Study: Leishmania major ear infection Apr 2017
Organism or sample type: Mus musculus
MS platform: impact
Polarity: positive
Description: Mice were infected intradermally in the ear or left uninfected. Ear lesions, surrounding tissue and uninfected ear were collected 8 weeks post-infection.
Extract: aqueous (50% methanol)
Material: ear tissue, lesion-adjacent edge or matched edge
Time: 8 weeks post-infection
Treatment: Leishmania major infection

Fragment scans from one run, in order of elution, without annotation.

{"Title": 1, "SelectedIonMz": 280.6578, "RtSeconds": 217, "mass": [83.0931,86.1031,95.0931,104.1124,105.1175,112.9982,118.9268,125.0069,131.0067,134.0804,136.9363,143.0056,149.0185,154.9463,162.9518,172.9550,184.0439,184.0775,190.9667,192.9152,192.9620,198.9730,208.9745,210.9772,216.9819,228.9808,236.9936,246.9953], "I": [6,33,5,39,6,16,29,12,10,5,53,6,7,73,11,55,5,26,100,5,9,5,5,7,24,8,6,8]}

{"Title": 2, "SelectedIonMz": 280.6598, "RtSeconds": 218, "mass": [79.0628,81.0764,83.0933,86.1021,91.0588,95.0916,104.1133,105.0774,118.9278,125.0062,131.0061,136.9361,138.9349,149.0201,154.9458,172.9571,174.9069,180.9627,184.0776,190.9653,198.9720,205.9418,210.9254,210.9736,215.9986,216.9811,228.9804,240.1088], "I": [13,9,7,26,8,19,37,7,27,9,12,72,9,13,85,100,8,11,29,78,29,8,9,11,9,26,25,7]}

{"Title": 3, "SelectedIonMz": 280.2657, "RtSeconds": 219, "mass": [81.0785,86.1034,95.0927,97.1063,98.9886,102.9352,102.9838,104.1129,105.0495,108.0667,109.1085,118.9254,125.0053,136.9374,149.0212,154.9480,169.0123,172.9574,174.9031,180.9605,184.0778,190.9674,192.9646,198.9727,208.9765,216.9831,217.9908,228.9841], "I": [7,29,22,8,7,7,7,42,7,8,9,21,22,55,11,81,8,88,16,21,20,100,13,16,10,13,14,14]}

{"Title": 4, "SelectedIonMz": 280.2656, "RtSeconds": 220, "mass": [79.0602,81.0778,86.1030,91.0612,104.1149,112.9973,117.0794,118.9265,125.0057,131.0083,136.9371,149.0179,154.9468,156.8919,172.9572,174.9027,180.9609,184.0755,190.9677,192.9623,198.9731,208.9773,210.9724,216.9801,217.9845,228.9793,240.1023,246.9909], "I": [11,17,21,12,32,7,6,47,20,9,64,8,53,6,41,9,9,41,100,11,10,8,15,14,6,22,14,11]}

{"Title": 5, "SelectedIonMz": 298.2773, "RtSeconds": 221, "mass": [79.0618,81.0765,83.0952,85.1068,86.1055,93.0774,95.0934,104.1152,107.0906,119.0914,131.0063,136.9370,147.1209,151.1508,151.1770,154.9462,167.0490,172.9594,174.9687,181.0290,184.0747,190.9678,208.9747,215.9997,216.9850,217.9920,228.9787,245.2292], "I": [33,100,25,13,29,41,31,15,13,28,12,53,15,24,16,57,12,56,17,14,23,90,13,13,12,13,18,27]}

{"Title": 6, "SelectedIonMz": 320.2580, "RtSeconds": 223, "mass": [85.0352,85.0712,86.1031,104.1132,105.0551,118.9273,134.9469,136.9355,143.0204,149.0177,154.9484,163.0193,172.9569,173.9232,174.0352,180.9632,184.0762,184.8916,186.9352,190.9411,190.9671,191.9789,198.9686,215.0638,216.9580,228.9464,258.1082,320.2621], "I": [13,13,42,28,14,19,14,26,14,30,79,15,57,14,14,18,100,14,13,19,54,16,25,13,16,14,15,55]}

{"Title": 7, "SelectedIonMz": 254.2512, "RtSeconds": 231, "mass": [77.0440,79.0609,81.0770,82.0739,83.0552,83.0922,86.0666,86.1039,87.0687,93.0770,95.0780,95.0904,97.0682,97.1089,100.0814,114.0955,135.1216,136.1226,149.9548,151.9374,154.9971,172.9581,197.8862,202.9685,212.2406,234.8901,237.2288,254.2498], "I": [13,46,49,13,12,57,63,23,14,63,25,27,20,46,26,18,34,18,12,18,13,22,13,14,17,13,43,100]}

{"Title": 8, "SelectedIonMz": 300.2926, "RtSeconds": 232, "mass": [81.0768,83.0594,90.0639,91.0588,95.0945,97.1076,102.9324,107.9845,119.0932,136.9132,136.9377,139.0454,145.0196,154.9495,161.9959,172.9529,180.9576,188.9261,190.9678,210.1823,217.0740,228.9874,246.9936,251.1029,257.9178,258.1213,266.9621,282.2769], "I": [23,14,18,20,14,18,12,13,14,13,17,15,13,55,25,75,14,13,100,14,15,38,16,20,14,24,22,18]}

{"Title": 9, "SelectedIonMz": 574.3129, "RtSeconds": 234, "mass": [79.0615,81.0764,86.1042,88.0458,89.0508,91.0605,93.0748,95.0927,96.0934,98.9906,103.0614,105.0763,107.0908,119.0876,121.1073,125.0062,131.0884,133.1053,155.0159,157.0159,160.0162,173.0257,184.0770,187.1573,246.9955,315.2720,389.3110,574.3110], "I": [75,24,19,81,17,45,73,24,18,100,31,60,26,24,23,23,20,21,15,15,17,36,43,19,17,31,64,16]}

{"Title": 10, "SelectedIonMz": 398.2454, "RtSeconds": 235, "mass": [81.0413,83.0575,85.0332,86.1030,98.9910,99.0485,102.9330,104.1127,105.0766,105.1166,107.0911,111.0048,125.0046,157.0204,159.1228,165.1461,172.9555,182.1097,184.0784,187.1094,190.9683,199.1148,228.9875,241.0444,284.3010,300.9299,301.0135,398.2505], "I": [12,11,10,18,24,11,12,11,11,10,10,11,17,12,10,12,29,15,15,13,20,13,13,10,11,10,10,100]}

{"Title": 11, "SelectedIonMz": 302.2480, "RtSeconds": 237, "mass": [79.0640,81.0748,88.0485,91.0610,95.0890,107.0959,112.0468,115.9683,118.9288,119.0894,131.0917,136.9361,154.9471,172.9579,174.9902,175.9221,190.9678,192.8967,198.9699,203.0717,206.1449,209.8717,210.9628,227.1696,228.9824,279.9320,283.0556,302.2461], "I": [17,19,36,42,17,13,15,12,32,12,21,47,44,100,16,13,41,12,15,14,15,18,28,13,21,14,12,73]}

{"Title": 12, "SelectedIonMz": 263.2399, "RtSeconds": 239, "mass": [79.0628,81.0768,84.0872,91.0594,93.0756,95.0559,95.0925,96.0954,99.0938,105.0508,105.0732,107.0905,109.1073,119.0879,121.0212,121.1058,123.1230,124.0091,130.0813,133.1167,136.9369,137.1012,138.0128,147.0923,147.1212,175.1523,180.0678,263.2387], "I": [9,100,5,15,20,6,71,5,7,16,15,23,20,7,6,21,5,5,6,9,8,5,5,6,8,8,7,20]}

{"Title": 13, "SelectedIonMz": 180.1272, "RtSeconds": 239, "mass": [79.0617,93.0815,95.0931,103.0309,108.0469,109.9998,110.1112,112.0137,115.0064,123.1255,126.0717,128.0038,141.0843,142.0202,146.0171,146.1036,147.0831,151.0047,152.0906,156.8419,159.0367,164.0261,169.0205,169.1139,170.0528,174.0503,176.0960,178.1249], "I": [39,25,53,24,34,37,21,19,23,21,21,29,21,23,92,23,23,24,23,23,19,43,21,23,26,23,26,100]}

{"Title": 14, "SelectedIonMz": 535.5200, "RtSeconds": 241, "mass": [81.0775,83.0919,85.0709,88.0821,93.0767,95.0904,97.1102,98.9901,100.0877,102.0983,105.0784,109.0684,109.1045,116.1129,119.0927,121.1084,123.1210,125.0055,135.1214,184.0793,256.2678,257.2706,263.2387,278.2499,279.2519,280.2695,395.3507,532.3930], "I": [15,8,3,8,6,14,6,3,3,6,4,3,4,3,3,4,5,4,3,5,100,15,9,18,6,4,4,7]}

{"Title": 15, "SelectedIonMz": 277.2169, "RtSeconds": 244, "mass": [77.0460,79.0609,81.0772,83.0924,84.0860,93.0774,95.0931,97.1070,98.1045,105.0530,105.0806,107.0901,109.1084,111.0855,114.0977,119.0885,121.1085,133.1024,135.1223,147.1193,151.1539,163.1534,165.1313,173.1470,184.1737,245.2324,262.2633,263.2378], "I": [8,53,100,36,12,9,98,16,8,12,8,13,12,7,12,15,9,14,18,10,8,12,9,6,13,15,6,45]}

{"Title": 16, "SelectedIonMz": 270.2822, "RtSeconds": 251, "mass": [81.0763,84.9612,88.0834,93.0757,108.9863,130.1296,131.0060,140.9579,158.1566,166.0124,169.0294,179.0902,190.9744,224.0592,228.2332,270.2821], "I": [14,8,7,5,4,6,8,5,6,7,7,6,9,7,19,100]}

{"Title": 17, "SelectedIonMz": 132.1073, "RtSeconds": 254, "mass": [74.9409,79.0079,86.1029,87.8999,88.9170,89.1032,92.9544,97.0160,98.0140,104.9983,105.0523,106.0227,107.0119,108.0160,115.9685,116.9782,117.9607,118.9451], "I": [8,25,61,5,7,6,24,100,54,9,9,38,8,19,14,16,10,6]}

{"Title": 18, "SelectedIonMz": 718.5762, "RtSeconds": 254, "mass": [86.1034,104.1147,125.0051,184.0772,185.0799], "I": [25,2,24,100,6]}

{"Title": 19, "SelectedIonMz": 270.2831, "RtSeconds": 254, "mass": [77.0464,97.1086,102.0984,126.9828,136.9983,144.0013,176.9464,186.1902,190.9586,198.1370,201.0933,205.0765,213.9974,237.1928,249.1353,266.9507,267.1476,270.2826], "I": [7,8,8,11,8,7,10,8,6,10,7,7,6,7,11,6,7,100]}

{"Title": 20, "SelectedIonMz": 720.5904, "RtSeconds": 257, "mass": [86.1034,125.0054,184.0772,185.0793], "I": [25,16,100,5]}

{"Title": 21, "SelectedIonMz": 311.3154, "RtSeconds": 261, "mass": [79.0626,81.0771,83.0934,86.0658,86.1021,88.0824,91.0609,93.0749,95.0937,96.0853,97.0712,97.1096,98.1111,100.0826,107.0876,111.0823,114.0973,121.1117,135.1203,149.1373,167.1483,223.2248,226.2186,255.2574,275.2737,293.2890,294.2929,311.3167], "I": [52,83,59,100,29,28,55,66,41,25,40,61,29,79,32,37,44,40,78,64,34,31,40,26,45,85,34,27]}

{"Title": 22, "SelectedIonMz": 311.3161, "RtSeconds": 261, "mass": [79.0604,81.0771,83.0555,83.0921,84.0923,85.9829,91.0608,93.0771,95.0931,105.0494,111.0881,111.1266,121.1078,130.9994,135.1236,136.1258,142.1283,167.1474,177.1698,184.1796,230.8521,240.2269,251.2438,268.3191,270.2864,275.2772,293.2880,311.3133], "I": [58,44,22,100,18,24,31,27,30,40,20,16,24,16,31,32,52,24,22,17,19,17,19,20,23,49,37,31]}

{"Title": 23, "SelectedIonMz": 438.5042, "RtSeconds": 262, "mass": [81.0787,85.1075,86.1096,95.0924,98.9906,102.0970,112.9023,113.0040,124.1278,125.0069,132.9839,150.9903,151.0817,184.0763,186.2255,188.9994,194.9319,194.9994,195.0800,205.9222,214.2570,242.2845,251.2352,309.0177,351.1835,372.1595,419.2122,438.5052], "I": [2,3,2,3,4,1,2,11,2,1,1,2,1,2,2,1,1,1,1,2,2,3,2,2,1,1,1,100]}

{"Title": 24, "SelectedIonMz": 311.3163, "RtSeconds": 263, "mass": [79.0629,81.0762,82.0732,83.0927,86.0740,86.1046,91.0617,93.0772,95.0917,97.0737,97.1055,98.1069,100.0828,111.1253,114.1326,118.0651,123.1214,125.1014,125.1400,135.1253,139.1164,149.1384,182.1506,191.1911,198.1857,235.1568,275.2509,293.2874], "I": [63,41,47,44,52,27,28,42,92,50,57,28,86,27,29,31,36,60,29,60,45,34,32,50,33,30,39,100]}

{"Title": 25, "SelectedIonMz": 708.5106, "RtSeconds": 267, "mass": [86.1033,87.1053,104.1135,125.0053,147.1222,184.0772,185.0793,251.0503,307.1096,327.0795,383.1442,439.2041,440.2110,495.2677,496.2687,551.3267,552.3341,607.3953,608.3972,663.4535,664.4610], "I": [22,2,4,20,2,100,6,6,2,12,13,18,7,21,4,9,2,10,4,8,3]}

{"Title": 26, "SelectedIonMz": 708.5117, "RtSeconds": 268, "mass": [86.1035,87.1051,104.1142,125.0049,184.0777,185.0795,251.0493,307.1129,327.0806,328.0889,383.1436,439.2041,440.2081,495.2655,496.2677,497.2771,551.3273,552.3316,607.3971,608.4028,663.4559], "I": [22,5,3,26,100,6,4,3,13,2,11,12,3,16,5,2,7,3,8,4,6]}

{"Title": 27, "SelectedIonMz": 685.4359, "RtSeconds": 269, "mass": [86.1026,95.0939,97.0730,100.0479,125.0031,129.1122,142.0840,158.9551,184.0773,190.9712,225.0892,229.9593,250.2515,252.0457,319.2018,320.0598,328.0880,379.2820,384.1385,412.3119,433.9392,440.2014,496.3466,552.3442,609.3986,683.2888,683.4458,685.4349], "I": [18,14,4,4,10,4,3,4,26,5,4,6,4,6,5,4,6,3,4,4,6,4,4,7,4,4,12,100]}

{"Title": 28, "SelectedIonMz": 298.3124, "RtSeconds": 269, "mass": [81.0771,83.0933,84.0872,88.0817,111.0875,119.0673,119.0931,134.9986,144.0020,152.0193,167.1483,172.0994,172.9640,174.9861,182.1555,226.2150,233.8992,256.2651,258.2607,283.0175,298.3129], "I": [5,7,6,6,9,11,6,6,5,6,7,7,9,5,5,5,5,32,4,4,100]}

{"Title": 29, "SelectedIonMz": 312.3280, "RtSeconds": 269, "mass": [79.0602,82.0710,83.0893,86.0654,88.0839,89.0374,92.0569,98.9886,99.1048,102.0976,107.0920,108.0709,109.0991,120.9885,121.1109,128.8264,140.9868,172.9637,173.9264,190.8766,196.8556,211.1095,219.0328,256.2621,270.2789,294.2250,310.3087,312.3299], "I": [12,17,13,8,27,11,10,8,13,20,8,7,12,9,17,9,11,14,8,15,7,8,10,9,20,10,16,100]}

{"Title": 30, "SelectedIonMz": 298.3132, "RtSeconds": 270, "mass": [82.0568,85.1091,93.0770,253.0751,256.2615,298.3140], "I": [6,6,8,5,14,100]}

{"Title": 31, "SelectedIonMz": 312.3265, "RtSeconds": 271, "mass": [79.0607,81.0768,86.0672,88.0815,93.0769,95.0947,97.1048,102.1023,121.1064,143.9926,149.0739,149.1344,151.9524,169.1492,178.0188,188.9502,202.9159,212.1984,222.9404,241.9124,266.0815,270.2924,285.9724,294.2991,295.2295,306.8532,310.3120,312.3285], "I": [6,15,5,14,6,5,6,7,6,7,4,7,5,4,6,5,11,9,9,6,10,8,6,6,6,7,13,100]}

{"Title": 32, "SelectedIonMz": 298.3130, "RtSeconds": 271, "mass": [83.0921,87.0485,116.1153,116.9756,134.0794,151.0926,154.9492,162.0941,185.0938,186.2245,207.9416,228.8953,233.9043,256.0724,256.2680,257.2704,276.8937,298.3128], "I": [8,6,9,5,9,6,9,6,7,7,15,5,9,4,24,7,8,100]}

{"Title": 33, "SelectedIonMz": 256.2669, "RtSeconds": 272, "mass": [79.0623,88.0806,89.0663,102.0968,116.1122,117.1194,119.0328,130.1287,136.9307,137.0315,150.0718,154.0659,173.0945,186.9223,214.0978,238.2617,239.1456,256.2689], "I": [15,24,14,16,4,6,7,6,5,6,5,5,9,8,5,12,8,100]}

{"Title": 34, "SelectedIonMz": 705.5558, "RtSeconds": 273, "mass": [86.1037,104.1139,125.0057,184.0773,185.0801,327.0789,383.1428,439.2055,495.2668,551.3312,607.3895,663.4562,705.5529], "I": [22,2,19,100,6,3,4,4,4,3,2,2,3]}

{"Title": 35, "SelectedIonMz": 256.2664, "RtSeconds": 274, "mass": [88.0833,102.1009,116.9760,136.0891,174.9316,200.2083,203.0638,210.0338,234.9458,238.2461,256.2681], "I": [22,16,5,7,7,5,4,7,15,4,100]}

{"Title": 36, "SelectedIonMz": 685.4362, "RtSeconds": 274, "mass": [86.1035,87.0550,92.0617,99.0545,104.1116,125.0028,138.0575,184.0078,184.0762,199.9465,243.8816,250.2576,265.2604,320.3346,328.0912,331.1472,335.1494,337.2664,385.1664,433.2041,440.2021,496.2653,497.2740,526.2757,608.4043,609.3964,683.4825,685.4383], "I": [44,4,4,4,5,17,4,4,100,3,3,3,3,3,7,4,3,5,5,3,4,4,6,3,3,5,5,69]}

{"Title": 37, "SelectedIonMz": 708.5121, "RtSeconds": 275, "mass": [86.1034,98.9896,104.1142,125.0050,147.1222,184.0775,185.0807,251.0493,327.0790,328.0840,383.1422,439.2048,440.2036,495.2654,496.2676,551.3295,607.3917,608.3994,663.4548], "I": [26,3,5,24,3,100,10,4,13,3,7,11,2,13,4,7,7,2,4]}

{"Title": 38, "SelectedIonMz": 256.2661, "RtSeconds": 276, "mass": [86.0676,88.0839,102.1054,106.0778,168.0729,172.9937,187.0000,203.9449,214.1094,234.9330,236.2263,239.2569,252.9601,256.2669], "I": [5,15,8,5,5,5,6,5,5,3,3,4,8,100]}

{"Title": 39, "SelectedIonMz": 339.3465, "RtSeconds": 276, "mass": [77.0459,79.0641,81.0771,83.0760,83.0934,84.0947,85.1078,86.0670,88.0847,91.0609,93.0765,95.0925,97.0698,100.0822,100.1179,107.0908,114.1366,121.1050,128.1149,135.1231,139.1147,142.1220,149.1356,195.1754,254.2518,261.2596,303.3083,321.3195], "I": [20,68,65,22,100,27,31,63,30,42,77,62,56,24,48,26,23,45,23,27,27,23,20,30,41,31,32,37]}

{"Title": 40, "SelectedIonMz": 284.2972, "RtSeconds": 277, "mass": [79.0619,80.0691,81.0770,82.0833,83.0566,83.0929,84.0871,85.1073,86.0661,86.1011,88.0851,93.0758,95.0909,96.0952,98.1041,109.1074,111.0873,121.0524,122.1091,140.1194,167.1472,185.1770,202.8981,237.0018,252.2694,266.2875,282.2810,284.2969], "I": [8,2,11,2,2,19,23,3,3,2,3,5,6,2,2,3,2,2,2,2,2,2,2,1,2,6,5,100]}

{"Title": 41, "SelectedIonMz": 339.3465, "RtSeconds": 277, "mass": [79.0625,81.0759,83.0940,84.0585,84.0902,85.0704,86.0691,93.0778,95.0906,97.0715,97.1077,98.1127,100.0820,105.0748,111.0859,123.1242,125.1016,128.1100,128.1456,135.1220,142.1270,149.1430,209.1892,234.2295,303.3134,321.3172,322.1820,339.3466], "I": [68,82,100,31,20,24,45,33,35,50,75,38,70,28,68,22,33,33,21,29,33,42,24,20,28,35,19,36]}

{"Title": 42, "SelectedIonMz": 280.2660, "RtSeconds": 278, "mass": [79.0620,81.0788,83.0932,84.0971,86.0683,91.0630,92.0655,93.0768,95.0928,97.0720,97.0908,97.1118,100.0804,107.0896,109.1049,111.0873,111.1231,114.0990,114.1136,119.0923,149.1395,153.0208,170.1572,170.1964,177.1708,247.2448,263.2365,265.2554], "I": [27,100,49,7,19,9,11,22,47,26,14,8,13,14,8,23,12,8,10,16,26,7,7,8,14,22,13,17]}

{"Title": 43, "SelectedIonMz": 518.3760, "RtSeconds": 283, "mass": [81.0765,86.1056,91.0612,92.0667,119.0919,132.0759,132.1005,147.1209,155.0327,173.0381,184.0785,249.0164,249.0711,250.0749,305.1331,306.1342,337.2802,361.1950,362.1985,363.1996,412.8991,417.2553,418.2627,419.2632,473.3196,474.3212], "I": [4,3,5,2,2,2,3,17,2,23,3,3,100,12,57,10,2,88,28,2,2,43,9,2,25,4]}

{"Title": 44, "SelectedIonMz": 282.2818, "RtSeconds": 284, "mass": [79.0619,81.0783,82.0810,83.0584,83.0919,84.0910,86.0656,88.0838,91.0607,93.0774,95.0526,95.0932,97.0716,97.1059,105.0516,105.0769,107.0925,109.0713,109.1076,114.1013,121.1087,149.1373,151.1540,156.1476,240.2721,247.2533,265.2489,282.2841], "I": [67,58,14,22,100,13,43,13,13,54,10,23,24,11,19,17,44,22,39,11,24,10,14,9,13,15,9,56]}

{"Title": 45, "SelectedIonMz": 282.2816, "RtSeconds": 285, "mass": [77.0491,78.0530,79.0603,80.0686,81.0780,83.0925,86.0669,86.1016,86.9864,91.0613,93.0750,95.0929,97.0728,97.1087,100.0818,105.0784,111.0492,111.0899,121.1080,137.1386,138.1331,163.1515,167.1495,189.1705,224.2406,247.2373,265.2602,282.2812], "I": [21,19,42,15,90,88,29,25,15,63,48,100,38,87,36,31,17,34,57,34,30,28,18,17,26,20,26,89]}

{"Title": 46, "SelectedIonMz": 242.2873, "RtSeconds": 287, "mass": [82.0031,100.0274,111.0386,113.0229,129.0536,130.0534,158.0746,161.0805,165.0139,207.1381,210.0923,223.1767,242.2867], "I": [5,20,9,6,33,20,13,8,13,7,9,8,100]}

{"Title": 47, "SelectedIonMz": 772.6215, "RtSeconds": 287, "mass": [86.1035,125.0056,184.0775,185.0807], "I": [20,16,100,6]}

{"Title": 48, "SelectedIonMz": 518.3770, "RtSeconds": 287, "mass": [81.0772,85.1080,88.0477,91.0599,95.0927,119.0915,121.1066,147.1225,173.0411,179.0045,184.0766,246.2043,249.0708,250.0722,270.3164,298.3504,305.1313,306.1393,337.2729,361.1510,361.1952,362.1980,417.2566,418.2583,473.3227,474.3235,477.5312,518.3766], "I": [7,9,4,3,6,3,2,7,11,2,3,3,100,13,5,3,74,9,3,2,75,21,47,10,17,6,2,7]}

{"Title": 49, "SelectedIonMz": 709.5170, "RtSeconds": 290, "mass": [86.1037,87.1046,91.0629,95.0930,104.1118,125.0054,126.0135,147.1216,184.0784,185.0786,186.0823,251.0480,327.0804,363.1717,383.1436,384.1451,385.1501,439.2022,440.2032,495.2664,496.2675,497.2766,551.3326,552.3372,607.3896,608.3965,663.4585,665.4665], "I": [28,4,4,3,3,21,3,12,100,12,6,18,46,4,41,12,3,36,8,49,18,3,25,10,17,10,7,3]}

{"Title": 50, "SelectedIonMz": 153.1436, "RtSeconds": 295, "mass": [79.0628,94.0602,96.0865,98.0909,110.0694,125.1127,135.0990,153.1426], "I": [10,12,4,19,11,6,7,100]}

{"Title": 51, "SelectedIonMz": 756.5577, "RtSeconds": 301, "mass": [79.0621,81.0773,86.1040,87.0508,107.0919,125.0055,184.0770,185.0802,756.5565], "I": [4,3,17,5,3,26,100,5,5]}
